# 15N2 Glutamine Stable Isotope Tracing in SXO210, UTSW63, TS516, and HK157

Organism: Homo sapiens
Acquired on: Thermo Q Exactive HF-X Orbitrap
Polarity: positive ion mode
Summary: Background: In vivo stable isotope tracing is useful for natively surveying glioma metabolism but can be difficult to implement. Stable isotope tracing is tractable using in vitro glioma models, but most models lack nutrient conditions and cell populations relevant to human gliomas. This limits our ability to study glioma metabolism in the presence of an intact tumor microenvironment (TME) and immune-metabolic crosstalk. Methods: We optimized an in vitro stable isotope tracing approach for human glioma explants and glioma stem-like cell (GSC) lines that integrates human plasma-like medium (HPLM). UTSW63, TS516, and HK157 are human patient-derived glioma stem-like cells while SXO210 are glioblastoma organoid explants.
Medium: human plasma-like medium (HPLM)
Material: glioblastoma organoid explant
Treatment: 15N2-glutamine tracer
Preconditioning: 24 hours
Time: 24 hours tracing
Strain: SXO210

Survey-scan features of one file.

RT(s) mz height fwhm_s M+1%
78 735.571 2.6e6 17 -
78 348.325 2.0e6 10 22
78 706.535 2.0e6 16 46
78 789.617 1.8e6 20 -
78 585.372 1.2e6 17 -
78 97.065 9.9e5 23 -
81 122.096 6.0e6 10 -
82 263.081 2.5e6 16 14
82 608.382 8.9e5 16 31
83 349.232 1.5e6 14 -
84 520.331 1.9e6 16 28
84 564.357 1.5e6 14 -
85 476.305 2.5e6 14 23
86 88.076 5.7e6 26 -
86 156.138 1.5e6 11 -
86 174.148 1.2e6 14 -
89 388.253 5.4e6 13 12
89 731.604 4.8e6 23 42
89 432.279 3.6e6 15 16
89 627.532 1.6e6 16 55
89 371.226 9.4e5 11 19
90 703.573 7.0e6 21 41
90 344.227 7.0e6 13 12
90 186.112 8.2e5 9 -
90 184.073 7.7e5 26 -
91 327.200 1.9e6 11 17
93 300.201 7.4e6 10 9
93 283.174 5.6e6 10 8
93 163.122 4.5e6 6 10
95 261.130 1.5e6 11 -
95 274.273 9.1e5 18 22
97 239.148 1.3e7 10 5
97 256.175 5.1e6 10 8
97 163.122 5.0e6 7 9
97 428.372 2.5e6 17 -
98 219.174 2.2e6 23 13
99 132.101 1.6e6 8 -
99 230.247 1.1e6 18 15
99 272.257 9.1e5 18 -
101 195.122 2.3e7 9 5
101 114.091 2.6e6 27 5
102 83.060 4.8e6 33 -
102 217.104 3.4e6 9 10
102 426.356 2.2e6 17 23
102 212.148 2.1e6 9 9
102 298.346 1.4e6 21 22
102 172.096 1.2e6 9 -
102 477.278 1.2e6 13 22
103 138.091 1.9e7 11 3
103 195.058 2.8e6 11 6
105 400.340 2.4e6 21 24
109 171.149 2.1e6 49 -
109 524.369 7.8e5 26 -
111 132.102 2.3e6 14 -
113 151.096 4.0e6 3 -
115 242.283 9.9e5 30 17
116 151.096 9.3e6 8 3
116 168.123 4.0e6 9 5
116 173.078 2.7e6 8 -
116 74.096 2.6e6 136 -
116 86.096 1.3e6 22 -
116 105.042 9.9e5 30 -
117 144.982 5.9e6 30 -
118 166.097 1.4e6 56 -
119 88.076 5.5e6 46 -
119 360.200 2.1e6 14 -
122 663.451 1.2e6 11 48
122 430.379 8.7e5 13 38
123 399.249 8.9e5 13 23
123 100.075 8.3e5 45 -
124 146.980 2.0e6 56 -
124 429.371 1.4e6 9 -
126 496.338 1.6e6 26 -
127 226.179 3.4e6 9 9
127 244.190 2.2e6 9 14
129 343.294 7.7e5 17 31
131 393.172 1.2e6 31 -
131 162.112 1.1e6 11 -
132 124.087 6.7e6 10 4
132 221.169 1.1e6 21 30
133 266.138 1.5e6 9 12
134 214.252 3.5e6 14 -
135 123.055 1.9e7 5 4
137 368.424 7.7e6 29 24
137 125.071 3.9e6 6 -
137 113.071 1.9e6 6 -
137 97.039 1.6e6 7 -
137 332.317 7.6e5 10 -
138 360.361 1.5e7 23 20
138 340.393 2.4e6 22 -
138 240.267 1.4e6 14 -
138 332.321 1.2e6 8 -
139 83.060 4.4e6 27 -
139 332.319 1.6e6 14 -
139 332.346 1.2e6 14 -
140 250.050 1.2e6 133 -
141 247.166 9.1e5 25 -
142 332.330 2.5e8 18 24
142 213.098 1.8e6 49 -
142 312.361 1.8e6 15 -
143 304.288 1.2e6 18 -
143 225.282 9.3e5 13 -
143 304.200 8.1e5 8 -
145 83.060 3.0e6 6 -
145 332.340 2.0e6 13 -
146 124.087 3.3e6 36 6
146 304.307 2.3e6 23 -
146 214.090 1.3e6 125 -
147 150.112 1.2e7 40 5
147 88.075 4.6e6 8 -
147 91.054 2.3e6 14 -
147 284.330 2.0e6 30 24
149 304.310 2.1e6 28 -
150 91.054 2.0e6 8 13
150 227.624 1.3e6 17 -
153 186.221 1.0e7 26 10
154 304.299 3.0e8 31 22
154 76.074 8.1e5 30 -
155 130.086 4.6e7 11 4
155 212.236 2.3e6 28 -
156 88.075 5.5e6 18 -
157 171.112 2.7e6 82 11
157 234.076 1.3e6 71 -
158 149.100 2.2e6 18 -
158 227.624 1.5e6 10 -
159 91.054 2.1e6 10 -
162 148.097 7.1e7 7 -
162 130.086 4.8e7 16 -
162 144.982 3.6e6 19 -
162 304.201 8.2e5 15 -
163 102.091 9.1e5 24 -
166 213.098 2.1e6 87 -
167 304.291 1.0e6 10 -
170 212.095 4.7e7 147 -
170 150.112 1.2e7 50 -
170 430.387 2.3e6 31 -
170 202.179 1.9e6 59 11
171 88.076 5.7e6 6 -
171 91.054 1.0e6 5 -
178 118.122 2.2e6 15 -
179 91.054 8.3e5 7 -
180 171.149 2.7e6 66 -
180 166.097 2.2e6 51 -
183 83.060 4.1e6 13 -
183 144.982 3.7e6 7 -
183 171.112 2.5e6 7 -
188 88.076 7.1e6 10 -
188 171.112 2.3e6 6 -
188 79.990 2.2e6 24 -
188 86.096 9.8e5 5 -
190 83.060 4.0e6 11 -
191 134.081 4.2e6 17 3
192 118.122 2.3e6 5 -
192 122.081 1.8e6 9 -
192 106.086 1.3e6 22 -
194 402.356 8.3e5 70 25
195 171.149 2.3e6 6 -
195 95.060 2.0e6 154 -
196 122.081 1.9e6 35 -
197 144.982 5.6e6 33 -
199 88.076 6.7e6 8 -
199 124.087 5.4e6 25 -
199 270.315 3.1e6 68 -
199 171.112 2.3e6 11 -
199 166.097 2.1e6 24 -
203 88.076 6.4e6 3 -
204 171.149 2.5e6 11 -
210 230.139 2.2e6 63 -
211 171.149 2.3e6 22 -
211 226.179 1.0e6 10 12
213 124.087 1.0e7 16 3
213 227.123 9.3e6 64 -
213 146.980 1.0e6 5 -
215 148.097 1.2e7 18 -
215 125.071 6.2e6 13 3
218 227.624 3.6e6 8 -
223 148.097 1.8e7 13 -
223 227.625 6.0e6 7 1
223 83.060 4.2e6 27 -
223 171.112 2.7e6 26 -
225 88.076 6.9e6 33 -
225 124.087 6.4e6 14 -
225 247.166 2.0e6 33 -
227 227.123 2.6e7 19 2
228 302.196 1.4e7 11 9
228 453.238 3.7e6 20 29
228 74.096 2.2e6 36 -
233 83.060 4.3e6 10 -
234 146.980 1.6e6 19 -
234 86.096 1.2e6 5 -
237 239.175 1.4e6 14 9
238 124.087 4.7e6 19 -
241 150.112 1.1e7 12 -
241 171.149 2.9e6 80 -
242 83.060 4.6e6 12 -
245 118.086 6.5e6 19 -
246 150.112 1.9e7 6 3
246 118.122 5.7e6 5 -
250 150.112 2.1e7 16 3
250 118.123 1.3e7 3 3
